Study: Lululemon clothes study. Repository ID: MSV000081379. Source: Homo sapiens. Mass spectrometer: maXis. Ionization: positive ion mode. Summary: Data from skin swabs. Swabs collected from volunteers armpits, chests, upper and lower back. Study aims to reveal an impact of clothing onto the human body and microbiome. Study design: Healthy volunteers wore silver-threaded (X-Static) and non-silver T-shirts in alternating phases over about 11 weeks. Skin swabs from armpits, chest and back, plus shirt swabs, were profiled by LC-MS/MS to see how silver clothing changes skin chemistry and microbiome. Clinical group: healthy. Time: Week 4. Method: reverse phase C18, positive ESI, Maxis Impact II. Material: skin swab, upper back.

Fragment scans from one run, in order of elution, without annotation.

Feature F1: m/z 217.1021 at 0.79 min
[99.044,11],
[132.101,9],
[136.074,11],
[155.087,8],
[170.045,8],
[188.048,8],
[194.099,10],
[199.058,8],
[209.100,11],
[217.105,100]

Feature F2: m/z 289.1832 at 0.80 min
[98.064,19],
[132.101,48],
[209.121,30],
[226.155,22],
[230.082,20],
[255.135,48],
[272.162,100],
[273.162,36],
[274.157,19],
[289.187,86]

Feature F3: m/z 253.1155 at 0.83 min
[97.067,71],
[109.027,89],
[120.972,100],
[125.036,73],
[159.095,71],
[194.110,78],
[209.091,64],
[219.153,67],
[229.161,89],
[234.936,62]

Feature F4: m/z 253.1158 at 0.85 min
[139.051,17],
[169.120,11],
[171.138,8],
[192.086,16],
[193.063,9],
[195.080,11],
[195.105,8],
[234.952,13],
[236.111,9],
[253.118,100]

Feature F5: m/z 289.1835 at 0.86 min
[86.096,21],
[113.071,38],
[201.120,31],
[212.073,25],
[226.159,31],
[230.082,27],
[254.155,40],
[268.156,21],
[271.070,22],
[272.160,100]

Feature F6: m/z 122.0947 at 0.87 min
[84.962,9],
[91.028,14],
[97.027,14],
[98.880,9],
[104.981,12],
[105.070,100],
[106.073,21],
[122.097,99]

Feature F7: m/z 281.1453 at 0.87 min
[91.057,26],
[123.044,34],
[136.074,88],
[137.079,25],
[163.030,27],
[165.058,38],
[196.149,31],
[203.070,30],
[264.116,27],
[281.147,100]

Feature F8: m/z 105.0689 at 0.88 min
[103.056,15],
[105.070,100]

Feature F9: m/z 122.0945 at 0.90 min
[77.038,12],
[84.957,11],
[102.971,26],
[103.056,13],
[105.004,11],
[105.071,100],
[106.070,10],
[122.097,100]

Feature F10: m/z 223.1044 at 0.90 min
[99.946,14],
[101.060,19],
[120.082,100],
[130.083,14],
[140.035,18],
[142.034,14],
[163.074,16],
[176.114,19],
[181.061,19],
[193.041,16]

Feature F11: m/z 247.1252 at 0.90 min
[84.085,29],
[86.096,46],
[104.051,42],
[115.111,29],
[132.102,100],
[175.108,30],
[182.073,31],
[191.131,29],
[201.124,71],
[229.122,34]

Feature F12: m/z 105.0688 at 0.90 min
[105.037,22],
[105.071,100]

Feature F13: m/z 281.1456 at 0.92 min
[136.073,100],
[137.079,70],
[152.064,65],
[153.052,65],
[166.086,80],
[171.029,65],
[186.060,78],
[225.995,65],
[239.092,65],
[261.145,72]

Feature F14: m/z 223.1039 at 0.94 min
[119.087,26],
[120.080,100],
[130.039,25],
[146.054,29],
[155.030,22],
[159.118,20],
[173.085,26],
[184.989,20],
[207.023,22],
[223.102,57]

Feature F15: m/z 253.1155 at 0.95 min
[146.085,28],
[166.084,49],
[167.085,24],
[175.095,18],
[190.058,21],
[209.048,17],
[216.938,34],
[217.949,22],
[235.105,36],
[253.117,100]

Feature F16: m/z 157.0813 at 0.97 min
[94.022,14],
[95.085,15],
[97.065,13],
[120.979,12],
[157.084,100]

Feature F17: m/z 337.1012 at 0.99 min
[120.082,18],
[146.097,17],
[155.087,21],
[160.056,17],
[169.084,17],
[173.088,16],
[209.082,23],
[281.072,17],
[319.293,15],
[337.105,100]

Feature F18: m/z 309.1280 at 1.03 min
[93.071,89],
[96.051,78],
[113.060,81],
[115.111,100],
[157.080,89],
[159.096,89],
[180.116,100],
[264.134,97],
[274.989,76],
[307.117,95]

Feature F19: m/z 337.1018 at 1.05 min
[115.105,15],
[139.050,14],
[173.081,13],
[201.109,14],
[223.109,14],
[253.799,13],
[271.076,12],
[276.140,12],
[317.119,13],
[337.102,100]

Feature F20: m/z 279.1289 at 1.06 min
[116.070,100],
[126.096,44],
[136.074,91],
[166.088,41],
[181.066,44],
[192.093,41],
[239.098,47],
[259.048,42],
[262.112,52],
[263.099,38]

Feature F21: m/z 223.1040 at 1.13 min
[120.080,100],
[166.087,63],
[167.090,20],
[177.100,48],
[178.093,20],
[188.071,21],
[195.016,22],
[205.098,52],
[206.073,28],
[206.977,21]

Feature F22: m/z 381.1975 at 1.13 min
[110.042,26],
[110.068,43],
[136.034,26],
[156.076,26],
[159.095,39],
[188.069,100],
[205.098,99],
[338.172,33],
[372.668,40],
[381.197,26]

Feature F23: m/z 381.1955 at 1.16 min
[115.073,15],
[156.077,34],
[188.070,100],
[197.124,26],
[205.073,22],
[205.098,77],
[217.097,16],
[231.195,17],
[355.014,15],
[381.198,14]

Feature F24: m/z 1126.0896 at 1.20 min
[170.062,9],
[188.071,55],
[189.074,13],
[205.097,100],
[206.101,19],
[285.089,8],
[381.116,9],
[465.106,8],
[922.007,57],
[924.000,12]

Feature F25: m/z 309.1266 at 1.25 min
[136.053,19],
[156.081,21],
[157.090,21],
[202.997,22],
[207.020,19],
[229.119,19],
[249.050,22],
[280.081,24],
[293.087,20],
[309.131,100]

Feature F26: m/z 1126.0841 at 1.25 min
[132.075,9],
[188.072,47],
[189.072,19],
[205.097,100],
[206.099,30],
[206.236,8],
[207.101,10],
[610.577,9],
[922.007,40],
[923.008,17]

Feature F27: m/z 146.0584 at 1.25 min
[91.049,16],
[92.911,17],
[108.986,31],
[113.971,37],
[115.009,21],
[118.066,48],
[127.057,20],
[146.061,100]

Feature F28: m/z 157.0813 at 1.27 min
[97.063,13],
[102.969,9],
[110.071,10],
[132.077,12],
[138.989,10],
[139.078,6],
[157.084,100]

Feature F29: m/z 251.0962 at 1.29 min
[85.099,11],
[139.028,13],
[139.050,12],
[143.104,11],
[168.006,12],
[174.090,13],
[213.139,12],
[232.921,12],
[234.965,13],
[251.098,100]

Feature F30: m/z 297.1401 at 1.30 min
[99.033,77],
[105.031,100],
[131.052,94],
[146.917,97],
[185.079,77],
[211.034,91],
[217.071,80],
[272.183,83],
[285.160,100],
[295.143,77]

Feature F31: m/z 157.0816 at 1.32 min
[97.126,6],
[99.049,8],
[102.967,5],
[106.064,3],
[132.080,9],
[134.014,13],
[138.993,11],
[147.185,13],
[157.084,100]

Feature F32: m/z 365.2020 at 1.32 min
[146.057,12],
[183.105,13],
[185.135,12],
[188.071,85],
[205.097,100],
[205.150,12],
[206.108,35],
[207.106,13],
[269.129,17],
[349.142,14]

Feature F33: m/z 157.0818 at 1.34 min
[102.971,17],
[106.968,24],
[120.985,19],
[124.047,12],
[130.945,15],
[132.079,22],
[153.013,13],
[157.082,100]

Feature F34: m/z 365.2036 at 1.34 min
[95.085,14],
[146.058,16],
[183.100,13],
[188.071,55],
[205.096,100],
[205.130,17],
[205.170,15],
[206.100,28],
[247.111,12],
[251.097,13]

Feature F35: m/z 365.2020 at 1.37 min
[118.063,9],
[144.085,10],
[157.082,11],
[159.090,17],
[188.070,89],
[205.097,100],
[206.099,13],
[207.101,13],
[251.062,11],
[288.134,10]

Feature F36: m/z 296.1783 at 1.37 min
[86.094,7],
[121.038,9],
[141.086,9],
[143.108,10],
[144.106,8],
[183.098,100],
[183.206,9],
[184.101,24],
[277.076,8],
[285.081,9]

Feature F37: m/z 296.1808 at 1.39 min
[86.100,5],
[124.040,5],
[149.114,5],
[182.080,5],
[183.099,100],
[184.102,17],
[191.067,5],
[192.085,6],
[201.013,5],
[277.111,5]

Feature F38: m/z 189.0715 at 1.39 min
[84.963,22],
[91.049,27],
[118.063,28],
[134.941,22],
[144.080,38],
[146.058,100],
[147.069,26],
[158.107,24],
[170.053,22],
[189.073,73]

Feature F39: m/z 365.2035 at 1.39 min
[144.080,15],
[170.062,26],
[183.098,28],
[188.070,100],
[188.098,18],
[189.071,17],
[205.098,40],
[251.121,15],
[352.844,18],
[363.225,15]

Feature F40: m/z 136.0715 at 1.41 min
[135.012,2],
[135.042,10],
[135.102,7],
[136.072,100],
[136.109,10],
[136.181,3]

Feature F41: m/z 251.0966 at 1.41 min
[122.047,22],
[137.056,14],
[152.029,13],
[153.045,16],
[159.065,15],
[183.079,15],
[210.984,16],
[226.082,17],
[228.965,15],
[251.100,100]

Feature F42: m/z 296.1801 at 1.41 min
[86.097,10],
[143.103,8],
[153.092,8],
[183.098,100],
[184.101,17],
[213.052,8],
[231.116,7],
[275.078,9],
[277.118,11],
[279.129,8]

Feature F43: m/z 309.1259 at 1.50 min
[139.047,22],
[143.099,22],
[222.090,18],
[247.014,25],
[247.118,22],
[254.898,22],
[266.190,25],
[274.042,20],
[292.164,20],
[309.127,100]

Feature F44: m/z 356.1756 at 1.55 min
[93.044,36],
[113.069,34],
[224.086,34],
[240.140,37],
[249.122,43],
[301.022,43],
[310.173,73],
[311.186,100],
[314.345,34],
[354.212,38]

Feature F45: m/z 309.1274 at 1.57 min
[86.096,13],
[108.002,13],
[116.059,13],
[117.068,16],
[120.072,13],
[197.074,12],
[275.058,14],
[292.136,14],
[293.115,26],
[309.129,100]

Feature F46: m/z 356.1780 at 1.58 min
[177.090,87],
[183.068,100],
[225.107,74],
[267.045,79],
[277.100,95],
[297.131,72],
[310.178,95],
[311.184,85],
[347.103,79],
[349.832,74]

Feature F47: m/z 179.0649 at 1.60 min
[96.080,100],
[124.042,82],
[136.074,61],
[141.965,86],
[142.057,71],
[151.125,96],
[157.987,79],
[159.970,100],
[160.970,89],
[162.015,71]

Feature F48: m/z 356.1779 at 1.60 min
[81.043,43],
[83.056,37],
[138.137,38],
[141.062,39],
[240.140,38],
[261.101,38],
[285.978,38],
[307.131,39],
[310.175,100],
[354.163,44]

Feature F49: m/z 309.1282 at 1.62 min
[81.073,11],
[93.055,12],
[145.061,12],
[149.102,14],
[209.051,12],
[228.053,14],
[245.967,11],
[247.105,17],
[290.919,11],
[309.132,100]

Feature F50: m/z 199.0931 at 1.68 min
[143.106,26],
[162.010,36],
[165.053,33],
[168.099,46],
[173.087,42],
[174.982,40],
[181.085,24],
[182.979,35],
[183.079,33],
[199.095,100]

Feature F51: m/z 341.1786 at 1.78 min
[110.072,50],
[156.076,76],
[158.120,64],
[163.079,45],
[176.098,22],
[275.065,29],
[277.173,24],
[331.133,22],
[339.147,24],
[341.181,100]

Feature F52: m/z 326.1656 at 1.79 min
[112.089,26],
[115.098,18],
[156.075,53],
[157.085,28],
[165.058,18],
[166.088,30],
[274.062,20],
[282.182,29],
[303.012,20],
[326.170,100]

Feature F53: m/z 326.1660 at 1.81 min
[95.052,14],
[105.037,13],
[112.090,14],
[120.093,16],
[156.076,24],
[168.083,13],
[306.109,16],
[310.172,14],
[324.196,13],
[326.169,100]

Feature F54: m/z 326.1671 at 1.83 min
[109.074,12],
[156.074,16],
[157.081,12],
[159.078,16],
[166.087,15],
[181.063,13],
[194.095,13],
[209.091,15],
[301.053,12],
[326.171,100]

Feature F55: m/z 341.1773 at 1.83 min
[110.073,26],
[122.041,23],
[156.077,42],
[158.121,26],
[159.143,24],
[163.075,18],
[170.038,18],
[183.099,31],
[312.789,18],
[341.182,100]

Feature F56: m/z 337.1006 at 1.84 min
[84.083,69],
[93.044,76],
[103.038,75],
[110.075,69],
[113.058,67],
[140.092,71],
[181.087,100],
[227.083,69],
[238.046,67],
[320.137,69]

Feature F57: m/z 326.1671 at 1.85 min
[95.058,11],
[109.077,15],
[160.079,11],
[167.083,10],
[186.093,10],
[207.126,10],
[220.159,9],
[237.082,10],
[308.159,9],
[326.171,100]

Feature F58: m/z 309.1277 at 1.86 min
[86.061,25],
[139.051,37],
[185.124,20],
[215.059,24],
[246.114,20],
[275.197,20],
[293.116,35],
[296.060,20],
[307.068,20],
[309.130,100]

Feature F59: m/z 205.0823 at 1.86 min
[95.087,60],
[146.058,66],
[147.044,72],
[151.036,100],
[170.017,57],
[170.966,64],
[177.061,55],
[186.971,74],
[187.097,66],
[188.072,77]

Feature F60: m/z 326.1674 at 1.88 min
[95.061,25],
[147.081,14],
[159.068,15],
[167.086,14],
[208.165,18],
[209.100,15],
[253.149,20],
[264.170,21],
[280.165,30],
[326.171,100]
